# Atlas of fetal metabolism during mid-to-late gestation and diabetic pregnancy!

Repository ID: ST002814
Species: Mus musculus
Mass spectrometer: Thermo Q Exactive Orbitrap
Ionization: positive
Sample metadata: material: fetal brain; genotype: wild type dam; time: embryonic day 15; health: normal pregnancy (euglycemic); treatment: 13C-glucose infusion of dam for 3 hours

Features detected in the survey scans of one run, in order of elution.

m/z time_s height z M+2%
590.3590 83 1.9e6 1 -
532.3540 83 1.4e6 - -
518.3380 83 8.8e5 1 -
884.5418 83 4.7e5 - -
81.3936 83 4.2e5 - -
509.2782 83 2.5e5 - -
504.3227 86 7.5e7 1 5
654.3305 86 3.7e6 1 9
487.2957 86 2.0e6 1 -
638.3353 86 1.2e6 1 -
836.5421 86 1.1e6 1 26
748.5249 86 7.4e5 1 -
904.5883 86 6.4e5 1 -
680.4784 86 5.6e5 1 -
973.5843 86 4.6e5 1 -
990.6120 86 4.4e5 1 -
902.5752 86 3.9e5 1 -
740.5203 86 3.8e5 1 -
750.5396 86 3.7e5 1 -
812.5425 86 3.6e5 - -
801.5504 86 3.4e5 - -
774.5404 86 3.4e5 1 -
808.5825 89 7.8e6 1 -
806.5671 89 6.5e6 1 -
768.5671 89 4.7e6 1 19
832.5829 89 2.6e6 1 -
804.5517 89 1.9e6 1 -
834.5976 89 1.8e6 1 -
764.5200 89 8.9e5 1 -
485.2884 89 5.6e5 1 -
790.5355 89 4.7e5 1 -
536.1641 89 4.7e5 - -
794.6028 89 4.5e5 1 -
830.5674 89 4.4e5 1 -
746.5673 89 4.2e5 1 -
792.5508 89 4.1e5 - -
87.0628 89 4.0e5 - -
89.8419 89 3.8e5 - -
744.5881 89 3.7e5 1 -
89.6179 89 3.5e5 - -
739.5767 89 3.3e5 1 -
376.3411 89 3.2e5 - -
744.5521 89 3.0e5 - -
441.7870 89 3.0e5 - -
419.3145 89 2.9e5 - -
716.5214 89 2.8e5 - -
81.6170 89 2.7e5 - -
351.2422 89 2.7e5 - -
637.3029 89 2.4e5 - -
557.5029 89 2.4e5 - -
732.5518 91 4.9e7 1 15
760.5827 91 3.2e7 1 13
758.5674 91 1.9e7 1 -
782.5672 91 1.4e7 1 -
730.5362 91 1.2e7 1 -
704.5207 91 9.1e6 1 -
706.5361 91 7.7e6 1 13
786.5989 91 6.1e6 1 27
810.5981 91 4.5e6 1 22
502.3151 91 4.2e6 1 -
780.5517 91 4.1e6 1 -
756.5517 91 3.1e6 1 -
81.3940 91 2.8e6 - -
468.1900 91 2.0e6 1 -
728.5208 91 1.8e6 1 -
84.5086 91 1.7e6 - -
754.5360 91 1.6e6 1 -
81.5055 91 1.2e6 - -
310.3095 91 1.1e6 1 -
84.2847 91 1.1e6 - -
338.3409 91 8.3e5 1 -
836.6120 91 8.0e5 1 -
702.5050 91 7.9e5 1 -
86.9513 91 7.9e5 - -
84.6201 91 7.4e5 - -
778.5366 91 6.9e5 1 -
81.1701 91 6.4e5 - -
766.5547 91 5.1e5 1 -
918.5751 91 5.0e5 1 -
199.1689 91 4.9e5 - -
78.2795 91 4.9e5 - -
84.3961 91 4.8e5 - -
384.7710 91 4.6e5 2 -
299.2574 91 4.2e5 - -
452.3208 91 4.1e5 - -
724.5257 91 4.1e5 1 -
78.5035 91 3.8e5 - -
87.3992 91 3.2e5 - -
482.4042 91 3.0e5 - -
408.3676 91 3.0e5 - -
256.8499 91 2.9e5 - -
391.2833 91 2.8e5 - -
488.3571 91 2.8e5 - -
792.5883 91 2.8e5 - -
726.5048 91 2.7e5 - -
389.2528 91 2.7e5 - -
678.5050 94 1.7e6 1 17
282.4040 94 1.3e6 1 -
451.1632 94 1.2e6 1 -
282.3268 94 9.6e5 - -
591.5809 94 9.0e5 1 -
282.1568 94 8.2e5 - -
746.6035 94 6.5e5 1 -
619.6120 94 6.3e5 - -
718.5724 94 5.5e5 1 -
347.2895 94 4.7e5 - -
300.1980 94 4.3e5 2 -
304.2475 94 4.3e5 - -
718.5366 94 4.1e5 1 -
466.1742 94 3.9e5 1 -
438.3779 94 3.8e5 - -
593.5966 94 3.8e5 1 -
325.3204 94 3.7e5 - -
394.3518 94 3.5e5 - -
271.2260 94 3.4e5 - -
444.3311 94 3.0e5 - -
282.2119 94 2.9e5 - -
400.3049 94 2.9e5 - -
390.3205 94 2.9e5 - -
854.5675 94 2.8e5 - -
293.1902 94 2.7e5 - -
532.3831 94 2.6e5 - -
323.3047 94 2.5e5 - -
280.3112 94 2.5e5 - -
336.3099 94 2.4e5 - -
282.2782 97 2.4e8 1 2
563.5497 97 7.8e7 1 11
280.2630 97 6.3e7 1 3
561.5341 97 1.9e7 1 -
537.5342 97 1.3e7 1 5
299.3049 97 1.3e7 1 2
297.2892 97 8.6e6 1 -
284.2939 97 8.4e6 1 2
404.2187 97 3.0e6 1 12
298.2733 97 2.6e6 1 -
387.1921 97 2.3e6 1 -
263.2363 97 2.1e6 1 -
559.5186 97 1.7e6 1 -
265.2519 97 1.3e6 1 -
243.1823 97 1.0e6 2 -
170.1172 97 9.7e5 - -
668.4638 97 5.4e5 1 -
70.5689 97 4.4e5 - -
153.0906 97 4.3e5 - -
279.1587 97 4.1e5 - -
350.3256 97 3.6e5 - -
247.2413 97 3.5e5 - -
245.2258 97 3.3e5 - -
611.5341 97 3.0e5 - -
142.1224 97 2.6e5 - -
450.3778 97 2.4e5 - -
256.2629 100 1.7e7 1 1
404.2058 100 8.9e6 1 4
387.1791 100 2.5e6 1 -
278.2473 100 2.5e6 1 15
228.2317 100 1.6e6 - -
282.2258 100 1.5e6 1 -
535.5186 100 1.5e6 1 -
282.1486 100 1.2e6 1 -
509.5029 100 9.6e5 1 -
316.3201 100 7.9e5 1 -
219.1868 100 6.5e5 - -
511.5187 100 6.3e5 1 -
539.5482 100 6.0e5 - -
282.3409 100 4.6e5 - -
481.4716 100 4.5e5 1 -
703.5732 100 4.1e5 - -
280.2107 100 4.0e5 - -
280.1349 100 3.3e5 - -
563.4029 100 3.3e5 2 -
280.3876 100 3.2e5 - -
236.1124 100 3.0e5 - -
198.1849 100 2.9e5 - -
301.3206 100 2.8e5 - -
273.2893 100 2.8e5 - -
312.3250 100 2.7e5 - -
270.2421 100 2.4e5 - -
205.1430 100 2.4e5 - -
316.2838 103 4.0e6 1 -
314.2681 103 2.6e6 1 -
296.2576 103 2.5e6 1 -
524.3700 103 1.6e6 1 -
312.2524 103 1.0e6 1 -
200.2005 103 9.2e5 - -
191.1638 103 8.0e5 - -
310.2367 103 7.3e5 - -
292.2263 103 7.2e5 1 -
400.3411 103 6.5e5 1 -
419.1690 103 5.6e5 1 -
420.2008 103 4.9e5 - -
436.1955 103 3.7e5 - -
282.3455 103 3.6e5 - -
540.5536 103 3.6e5 - -
482.3231 103 3.5e5 - -
283.1168 103 3.5e5 - -
158.1536 103 3.2e5 - -
426.3566 103 2.9e5 - -
403.1744 103 2.9e5 - -
526.2918 103 2.7e5 - -
308.2212 103 2.5e5 - -
172.1692 103 2.5e5 - -
163.1325 106 8.3e6 1 -
258.2786 106 7.9e6 1 -
496.3386 106 6.1e6 1 6
288.2888 106 3.2e6 1 -
180.1591 106 2.9e6 1 -
294.2421 106 1.4e6 1 -
522.3543 106 1.0e6 1 -
330.2628 106 6.3e5 - -
276.2318 106 5.7e5 - -
328.2471 106 5.5e5 - -
327.3362 106 4.4e5 - -
292.2392 106 3.9e5 - -
304.2600 106 3.7e5 - -
454.2917 106 3.5e5 - -
469.1742 106 3.2e5 - -
251.1848 106 2.9e5 - -
342.3105 106 2.9e5 - -
207.1587 106 2.7e5 - -
272.2578 106 2.7e5 - -
307.2371 106 2.4e5 - -
230.2474 109 1.6e7 1 1
186.1486 109 6.9e5 - -
227.1637 109 6.3e5 - -
171.1488 109 4.9e5 - -
264.2084 109 4.8e5 - -
494.3229 109 4.4e5 - -
241.1905 112 6.7e6 1 -
172.1329 112 2.7e6 1 -
212.1641 112 7.2e5 - -
282.4078 112 5.0e5 - -
344.2268 112 4.1e5 - -
468.3074 112 4.1e5 1 -
149.1170 112 3.6e5 - -
193.1431 112 2.9e5 - -
224.1640 112 2.6e5 - -
155.1063 112 2.5e5 - -
282.2414 112 2.4e5 - -
135.1014 115 4.9e6 - -
229.1906 115 2.4e6 1 -
152.1279 115 1.1e6 - -
190.1435 115 8.2e5 - -
300.2007 115 6.5e5 - -
302.1953 115 5.5e5 - -
170.1536 115 4.0e5 - -
165.1119 115 3.6e5 - -
188.1643 115 3.4e5 - -
192.1591 118 2.2e8 1 -
201.1593 118 5.8e7 1 -
256.1302 118 5.6e6 1 -
184.1330 118 4.0e6 - -
174.1486 118 3.2e6 1 -
156.1380 118 9.9e5 - -
143.1064 118 9.8e5 - -
88.0754 118 8.6e5 - -
215.1749 118 8.4e5 - -
256.1747 118 8.0e5 - -
167.1063 118 7.1e5 - -
193.1562 118 6.4e5 - -
185.1169 118 6.2e5 - -
218.1555 118 5.5e5 - -
239.1481 118 5.2e5 - -
239.1748 118 2.7e5 - -
242.1745 118 2.6e5 - -
275.1419 118 2.4e5 - -
247.1660 121 1.6e6 - -
195.1224 121 5.0e5 - -
202.1436 121 4.2e5 - -
310.2215 121 3.9e5 - -
200.1450 121 3.7e5 - -
192.2278 121 2.7e5 - -
187.1439 124 1.7e6 - -
104.0709 124 1.2e6 - -
385.3413 124 3.9e5 1 -
114.0914 124 3.4e5 - -
313.3204 124 3.2e5 - -
190.1070 127 3.6e5 - -
192.0686 127 3.2e5 - -
198.0523 134 3.3e6 1 -
181.0257 134 1.9e6 1 -
188.1279 134 4.8e5 - -
222.0521 134 4.2e5 - -
298.0960 140 3.1e6 1 5
148.0424 146 9.3e5 - -
144.9819 153 2.4e5 - -
123.0553 156 6.3e6 1 -
202.1798 159 2.8e5 1 -
153.0656 162 1.4e6 1 -
146.0268 165 2.9e6 1 4
250.0929 165 3.0e5 1 -
234.0765 168 7.3e5 - -
168.0653 178 3.2e5 1 -
232.1539 181 2.7e6 1 -
234.1605 184 1.1e6 1 12
134.0269 200 1.2e6 1 3
323.1804 200 2.8e5 - -
242.0994 203 1.6e6 1 1
220.1174 206 1.7e7 1 1
268.1033 206 8.1e5 1 3
202.1070 210 2.9e5 1 -
258.1078 216 3.8e5 1 -
136.0616 222 1.8e6 1 -
132.0654 222 1.0e6 1 7
219.1416 222 2.7e5 - -
168.0322 222 2.4e5 1 9
218.1383 229 7.4e5 - -
210.1333 229 2.4e5 1 -
114.0663 232 6.3e6 1 -
166.0729 232 6.9e5 1 -
141.0656 232 2.4e5 - -
158.1173 238 2.0e6 1 -
166.0304 238 2.8e5 1 -
166.0859 241 3.6e7 1 -
120.0808 241 3.9e6 1 -
171.1124 241 1.5e6 - -
377.1730 241 5.1e5 1 4
241.1540 241 4.2e5 1 -
331.1642 241 2.6e5 1 -
226.0817 244 4.3e5 1 -
298.1137 244 4.0e5 1 -
166.1434 247 2.4e5 1 -
137.0805 254 1.4e6 1 -
302.1239 254 8.4e5 1 -
154.1071 254 4.5e5 1 -
132.1017 257 1.5e7 - -
88.0761 260 9.0e5 1 -
240.1084 260 5.5e5 - -
132.0611 260 3.8e5 - -
137.0455 263 1.1e7 1 -
343.1887 263 4.9e5 1 -
228.0973 263 4.3e5 1 4
262.1642 263 3.5e5 1 -
112.0507 263 2.7e5 - -
132.1017 267 4.3e7 1 -
144.1016 267 4.2e6 1 -
268.1396 267 3.8e6 1 1
133.1050 267 3.1e6 1 -
209.0916 267 1.6e6 1 -
219.0970 267 8.4e5 1 20
222.1071 267 2.6e5 1 12
162.0757 270 1.8e6 1 19
132.1428 270 4.4e5 1 -
132.0965 270 3.3e5 - -
159.0274 273 5.4e5 1 -
132.0848 273 3.2e5 - -
204.2017 273 3.0e5 - -
370.2326 273 2.4e5 1 -
204.1127 276 3.5e5 1 27
204.1327 276 2.8e5 - -
132.1069 276 2.7e5 - -
204.1226 279 5.1e7 1 27
121.0720 279 4.2e6 1 -
132.0866 279 2.5e5 - -
118.0863 282 3.6e7 1 -
86.0968 282 1.4e6 1 -
132.1182 282 3.7e5 - -
132.0851 286 4.4e5 1 -
204.0918 286 3.9e5 - -
204.1995 286 3.3e5 - -
204.1149 286 2.9e5 - -
189.0866 289 8.1e5 1 9
118.0518 289 7.3e5 1 -
286.0960 289 5.7e5 1 6
118.1190 289 3.8e5 1 -
204.0467 289 3.1e5 - -
150.0580 292 2.7e7 1 5
133.0316 292 1.9e6 1 5
118.1009 292 8.3e5 1 -
118.0728 292 6.3e5 - -
118.0825 292 5.5e5 - -
118.0907 292 4.8e5 1 74
118.0530 292 4.8e5 1 -
132.1414 292 4.2e5 - -
104.0531 292 3.1e5 - -
118.0687 292 2.6e5 - -
119.0834 292 2.6e5 - -
118.0863 295 7.5e7 1 -
151.0614 295 1.6e6 1 5
248.1486 295 1.5e6 1 -
118.0997 298 7.8e5 1 -
250.1553 298 4.6e5 1 12
227.0785 298 4.1e5 1 -
269.0873 301 5.3e5 1 -
148.0601 301 4.8e5 1 16
409.1858 301 4.7e5 1 -
118.0898 301 3.5e5 - -
361.1450 301 3.3e5 1 8
118.1190 301 3.0e5 - -
473.1767 301 2.5e5 1 -
205.0968 304 8.6e6 1 -
188.0703 304 3.3e6 1 -
134.1173 304 9.4e5 - -
416.1839 304 4.5e5 1 -
118.0738 307 3.6e5 - -
157.0605 310 4.2e5 1 -
138.0547 313 7.8e6 1 -
405.1411 313 1.3e6 1 3
332.1459 313 1.2e6 1 -
350.1023 313 1.0e6 1 5
423.0779 313 6.3e5 1 -
